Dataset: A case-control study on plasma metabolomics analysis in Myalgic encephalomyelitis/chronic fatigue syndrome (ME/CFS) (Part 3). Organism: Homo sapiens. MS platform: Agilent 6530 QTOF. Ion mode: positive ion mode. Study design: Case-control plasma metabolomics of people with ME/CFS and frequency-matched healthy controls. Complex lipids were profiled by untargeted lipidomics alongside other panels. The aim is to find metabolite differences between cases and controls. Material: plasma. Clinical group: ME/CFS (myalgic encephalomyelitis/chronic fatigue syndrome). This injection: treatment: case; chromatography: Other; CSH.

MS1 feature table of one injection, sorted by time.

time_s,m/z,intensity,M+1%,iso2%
757,532.901,8.4e3,-,-
757,592.956,7.8e3,51,-
757,242.224,6.6e3,-,-
757,606.973,5.5e3,-,-
757,520.885,5.1e3,39,-
757,501.400,2.8e3,-,-
757,485.387,2.6e3,-,-
757,467.243,2.6e3,-,-
758,534.443,4.5e3,-,-
758,668.621,3.4e3,-,-
758,258.095,2.9e3,-,-
758,487.380,2.8e3,-,-
758,369.423,2.8e3,-,-
758,456.235,2.7e3,-,-
758,255.237,6.9e3,-,-
758,486.355,5.6e3,-,-
758,344.232,3.5e3,-,-
758,229.107,3.4e3,-,-
758,560.944,2.6e3,-,-
759,153.138,6.8e3,-,-
759,559.949,6.5e3,-,-
759,249.252,5.7e3,-,-
759,535.910,5.4e3,-,-
759,235.235,5.3e3,-,-
759,195.125,4.9e3,-,-
759,346.307,4.5e3,-,-
759,507.421,4.4e3,-,-
759,560.949,4.0e3,-,-
759,522.596,3.9e3,-,-
759,545.929,3.6e3,-,-
759,126.108,2.9e3,-,-
759,198.180,2.6e3,-,-
759,150.092,9.6e3,-,-
759,261.131,8.9e3,-,-
759,217.103,8.8e3,-,-
759,134.100,7.5e3,-,-
759,388.256,7.1e3,-,-
759,247.167,5.1e3,-,-
759,284.327,3.5e3,-,-
759,304.302,3.0e3,-,-
759,402.350,2.9e3,-,-
760,138.126,7.3e3,-,-
760,272.268,2.4e3,-,-
760,258.105,7.3e3,-,-
761,317.115,4.6e3,-,-
761,199.169,2.5e3,-,-
761,214.091,5.7e3,-,-
762,352.108,3.6e3,-,-
762,275.277,3.4e3,-,-
763,255.233,5.1e3,-,-
763,380.280,5.0e3,35,-
763,411.183,4.3e3,-,-
763,748.037,2.2e3,-,-
765,224.130,3.9e3,-,-
765,205.188,3.6e3,-,-
765,179.125,2.4e3,-,-
766,127.076,2.9e3,-,-
767,218.121,3.1e3,-,-
767,150.105,3.0e3,-,-
767,168.115,2.2e3,-,-
768,139.121,6.1e3,-,-
768,135.083,4.8e3,-,-
768,565.944,2.6e3,-,-
768,550.627,5.2e3,-,-
768,275.273,3.8e3,-,-
768,217.108,2.4e3,-,-
769,205.089,5.2e3,-,-
769,140.072,2.2e3,-,-
769,230.138,6.4e3,-,-
769,166.101,5.3e3,-,-
769,165.112,4.4e3,-,-
770,168.120,4.3e3,-,-
770,368.424,3.1e3,-,-
770,167.104,2.7e3,-,-
771,280.165,4.0e3,-,-
771,135.081,3.8e3,-,-
771,301.286,2.3e3,-,-
771,162.115,3.4e3,-,-
771,406.131,2.5e3,-,-
772,138.124,4.9e3,-,-
772,218.120,2.8e3,-,-
772,551.630,2.7e3,-,-
772,152.100,2.2e3,-,-
773,152.051,3.1e3,-,-
773,151.096,5.5e3,-,-
773,217.104,3.5e3,-,-
773,133.142,3.3e3,-,-
773,383.329,3.0e3,-,-
773,123.088,2.3e3,-,-
774,239.149,6.2e3,-,-
774,214.090,5.7e3,-,-
774,136.071,2.8e3,-,-
774,783.496,2.2e3,-,-
775,230.139,8.7e3,-,-
775,323.196,4.9e3,-,-
775,173.074,3.2e3,-,-
775,222.115,3.0e3,-,-
775,228.107,3.4e3,-,-
775,224.126,3.1e3,-,-
775,218.125,3.0e3,-,-
776,301.290,2.7e3,-,-
776,411.184,2.2e3,-,-
777,258.100,7.4e3,-,-
777,301.145,4.9e3,-,-
777,212.192,4.4e3,-,-
778,139.121,4.2e3,-,-
778,276.197,3.8e3,-,-
778,150.107,3.0e3,-,-
778,246.241,2.8e3,-,-
778,380.277,2.4e3,-,-
779,125.091,7.4e3,-,-
779,224.134,3.1e3,-,-
780,167.012,9.0e3,-,-
780,130.100,4.1e3,-,-
780,237.172,2.3e3,-,-
781,212.191,4.4e3,-,-
781,228.108,3.9e3,-,-
781,241.216,3.8e3,-,-
781,344.226,2.4e3,-,-
782,241.220,4.5e3,-,-
782,150.104,3.4e3,-,-
782,123.083,2.7e3,-,-
782,135.083,4.8e3,-,-
782,240.224,2.3e3,-,-
783,256.172,2.7e3,-,-
783,383.327,2.5e3,-,-
783,218.120,2.4e3,-,-
783,565.941,2.4e3,-,-
783,206.094,2.3e3,-,-
784,166.099,6.7e3,-,-
784,301.290,2.4e3,-,-
784,177.109,2.2e3,-,-
785,226.211,4.8e3,-,-
785,136.068,4.1e3,-,-
785,239.147,3.9e3,-,-
785,144.113,2.5e3,-,-
787,242.120,4.9e3,-,-
787,367.266,2.3e3,-,-
787,125.087,6.3e3,-,-
788,152.052,3.4e3,-,-
788,228.206,2.5e3,-,-
789,224.128,2.9e3,-,-
789,167.099,2.7e3,-,-
789,168.117,2.5e3,-,-
789,226.209,3.8e3,-,-
789,218.120,3.1e3,-,-
789,207.128,2.6e3,-,-
789,383.328,2.4e3,-,-
790,212.193,4.9e3,-,-
790,280.163,4.7e3,-,-
790,173.078,2.4e3,-,-
790,228.106,4.5e3,-,-
791,139.121,4.6e3,-,-
791,237.169,2.9e3,-,-
791,241.217,4.4e3,-,-
791,350.303,2.1e3,-,-
793,272.260,4.5e3,-,-
793,276.198,3.6e3,-,-
793,239.146,3.7e3,-,-
794,217.108,3.1e3,-,-
794,125.093,7.2e3,-,-
794,218.124,3.3e3,-,-
795,280.160,4.3e3,-,-
795,242.120,5.4e3,-,-
796,224.128,2.6e3,-,-
796,352.112,2.4e3,-,-
796,301.292,2.1e3,-,-
796,150.102,2.6e3,-,-
797,138.125,6.5e3,-,-
797,549.926,3.5e3,-,-
797,135.081,3.2e3,-,-
797,302.143,2.3e3,-,-
797,308.207,2.4e3,-,-
798,546.917,2.2e3,-,-
799,522.879,2.2e3,-,-
799,301.291,2.1e3,-,-
800,276.196,3.3e3,-,-
800,226.213,2.8e3,-,-
800,352.105,2.8e3,-,-
800,246.241,2.8e3,-,-
800,120.091,2.4e3,-,-
801,218.123,2.5e3,-,-
802,748.036,2.4e3,-,-
802,272.151,2.4e3,-,-
802,123.081,2.3e3,-,-
802,426.199,2.2e3,-,-
803,139.122,4.4e3,-,-
803,226.207,3.7e3,-,-
803,162.115,2.7e3,-,-
803,163.096,2.2e3,-,-
804,222.116,3.3e3,-,-
804,302.146,2.7e3,-,-
804,146.980,5.4e3,-,-
804,453.232,2.2e3,-,-
805,350.253,4.2e3,-,-
806,153.132,2.3e3,-,-
806,256.173,2.3e3,-,-
807,242.120,5.3e3,-,-
807,226.211,3.3e3,-,-
808,350.275,3.1e3,-,-
808,453.229,2.4e3,-,-
808,165.115,4.2e3,-,-
808,283.263,3.9e3,-,-
808,383.328,3.6e3,-,-
808,212.192,3.4e3,-,-
808,390.284,2.5e3,-,-
809,241.218,3.8e3,-,-
809,224.126,2.5e3,-,-
809,136.066,3.1e3,-,-
809,324.200,2.6e3,-,-
809,301.291,2.3e3,-,-
810,228.106,4.8e3,-,-
810,924.007,3.2e3,-,-
810,151.096,8.3e3,-,-
810,368.424,8.1e3,-,-
810,258.102,7.3e3,-,-
810,239.148,7.0e3,-,-
810,419.315,7.0e3,-,-
810,332.328,5.0e3,-,-
810,276.199,3.5e3,-,-
810,668.617,3.3e3,-,-
811,222.115,2.8e3,-,-
811,173.079,2.8e3,-,-
811,208.122,2.5e3,-,-
812,301.145,6.9e3,-,-
812,162.114,6.2e3,-,-
812,302.151,3.5e3,-,-
812,263.080,2.9e3,-,-
812,259.102,2.3e3,-,-
813,237.179,2.6e3,-,-
813,133.139,2.2e3,-,-
814,272.265,4.4e3,-,-
815,241.221,3.3e3,-,-
816,380.277,5.2e3,-,-
816,140.073,2.6e3,-,-
817,367.267,2.6e3,-,-
817,139.123,3.9e3,-,-
818,350.298,4.2e3,-,-
818,152.048,2.5e3,-,-
819,200.074,8.2e3,-,-
819,258.100,5.3e3,-,-
819,212.193,3.6e3,-,-
819,218.124,3.1e3,-,-
820,226.207,2.8e3,-,-
820,301.289,2.2e3,-,-
820,224.131,2.5e3,-,-
821,214.088,4.6e3,-,-
821,255.230,3.7e3,-,-
821,168.114,2.5e3,-,-
821,140.077,2.4e3,-,-
822,308.205,2.5e3,-,-
822,270.022,2.3e3,-,-
822,230.246,2.2e3,-,-
824,226.213,2.4e3,-,-
824,189.057,2.4e3,-,-
825,125.090,6.8e3,-,-
825,126.093,2.3e3,-,-
826,224.125,3.4e3,-,-
827,214.088,3.8e3,-,-
828,145.085,2.5e3,-,-
829,214.091,4.1e3,-,-
829,272.265,4.3e3,-,-
829,231.135,2.4e3,-,-
830,217.108,2.2e3,-,-
831,168.118,2.8e3,-,-
831,367.268,2.1e3,-,-
832,154.118,2.7e3,-,-
832,173.079,2.4e3,-,-
833,272.149,2.9e3,-,-
833,253.234,2.4e3,-,-
833,228.203,2.3e3,-,-
833,298.268,2.5e3,-,-
834,214.092,4.5e3,-,-
834,228.104,3.2e3,-,-
835,162.118,3.6e3,-,-
835,256.175,3.2e3,-,-
836,226.211,2.9e3,-,-
837,146.071,2.4e3,-,-
